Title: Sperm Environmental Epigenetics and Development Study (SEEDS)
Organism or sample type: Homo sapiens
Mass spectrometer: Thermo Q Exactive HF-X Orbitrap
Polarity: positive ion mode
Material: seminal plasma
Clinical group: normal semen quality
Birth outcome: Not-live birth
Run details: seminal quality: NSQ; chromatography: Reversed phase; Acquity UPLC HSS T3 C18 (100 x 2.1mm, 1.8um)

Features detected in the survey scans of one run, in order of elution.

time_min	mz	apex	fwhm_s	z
0.88	390.137	2.6e6	3	-
0.88	350.144	2.6e6	4	-
0.88	359.119	1.9e6	9	-
0.88	291.069	1.2e6	7	-
0.88	123.092	8.2e5	8	-
0.88	109.076	7.7e5	28	-
0.89	112.051	2.3e7	4	-
0.89	174.087	7.2e6	6	-
0.89	135.084	6.3e6	4	-
0.89	215.606	3.9e6	7	-
0.89	192.123	3.8e6	4	-
0.89	269.161	3.7e6	4	-
0.89	331.658	3.2e6	6	-
0.91	300.640	1.4e7	4	-
0.91	600.775	8.7e6	4	-
0.91	339.176	3.6e6	4	-
0.93	140.068	2.2e7	5	-
0.93	119.083	1.9e7	4	-
0.93	219.097	8.3e6	8	-
0.93	172.133	6.1e6	5	-
0.93	246.145	2.3e6	5	-
0.93	698.248	1.6e6	5	-
0.93	243.183	1.0e6	19	-
0.93	112.087	9.4e5	46	-
0.93	201.123	8.9e5	19	-
0.96	252.095	2.7e7	5	-
0.96	372.187	2.3e7	6	-
0.96	195.076	1.7e7	4	1
0.96	324.651	9.2e6	5	-
0.96	233.113	3.2e6	5	-
0.96	95.016	2.0e6	7	-
0.96	70.065	1.7e6	7	-
0.96	143.082	1.5e6	12	-
0.98	212.103	2.1e7	5	-
0.98	477.730	1.6e7	4	-
0.98	407.651	1.6e7	6	2
0.98	205.120	1.1e7	5	-
0.98	125.071	9.6e6	6	-
0.98	231.111	4.0e6	5	-
0.98	505.189	1.9e6	6	-
0.98	501.205	1.3e6	5	-
1.00	145.050	2.6e7	24	-
1.00	186.087	2.2e7	7	-
1.00	144.102	1.7e7	6	-
1.00	394.858	3.7e6	5	-
1.00	100.112	1.6e6	5	-
1.00	118.051	1.6e6	7	-
1.00	172.992	1.3e6	5	-
1.00	311.145	9.3e5	5	-
1.02	150.969	1.1e7	5	-
1.02	132.958	1.1e7	6	-
1.02	102.970	1.1e7	5	-
1.02	166.086	1.0e7	7	-
1.02	163.977	9.5e6	6	-
1.02	136.953	6.1e6	6	-
1.02	120.981	6.0e6	5	-
1.02	84.960	5.6e6	6	-
1.02	149.961	5.2e6	6	-
1.02	118.943	4.6e6	6	-
1.02	164.985	4.4e6	5	-
1.02	116.986	4.1e6	6	-
1.02	115.050	3.6e6	5	-
1.02	159.013	3.1e6	6	-
1.02	134.997	3.1e6	6	-
1.02	277.122	2.7e6	5	-
1.02	114.091	2.3e6	6	-
1.02	215.110	1.7e6	7	-
1.04	203.103	1.9e7	8	-
1.04	147.029	1.9e7	5	-
1.04	128.107	1.3e7	3	-
1.04	134.118	1.3e7	9	1
1.04	280.139	1.1e7	5	-
1.04	244.079	9.6e6	10	1
1.04	113.035	9.1e6	6	-
1.04	84.081	8.2e6	23	-
1.04	96.044	5.9e6	5	-
1.04	331.167	4.8e6	4	-
1.04	259.092	4.1e6	7	-
1.04	221.114	3.8e6	4	-
1.04	169.011	3.7e6	5	-
1.04	104.963	3.2e6	8	-
1.04	259.042	3.1e6	6	-
1.04	219.050	2.3e6	9	-
1.04	408.144	1.6e6	5	-
1.04	191.972	1.6e6	10	-
1.04	177.956	1.2e6	7	-
1.04	294.622	1.2e6	5	-
1.04	122.974	1.2e6	8	-
1.04	127.123	1.1e6	11	-
1.04	241.082	1.0e6	5	-
1.05	112.051	1.9e7	3	-
1.05	173.042	1.1e7	6	-
1.05	400.132	9.5e6	6	-
1.05	395.167	9.3e6	6	-
1.05	390.137	8.6e6	3	-
1.05	231.097	8.1e6	6	-
1.05	331.833	6.0e6	4	-
1.05	126.055	5.7e6	30	-
1.05	140.071	4.8e6	6	-
1.05	360.140	3.7e6	6	-
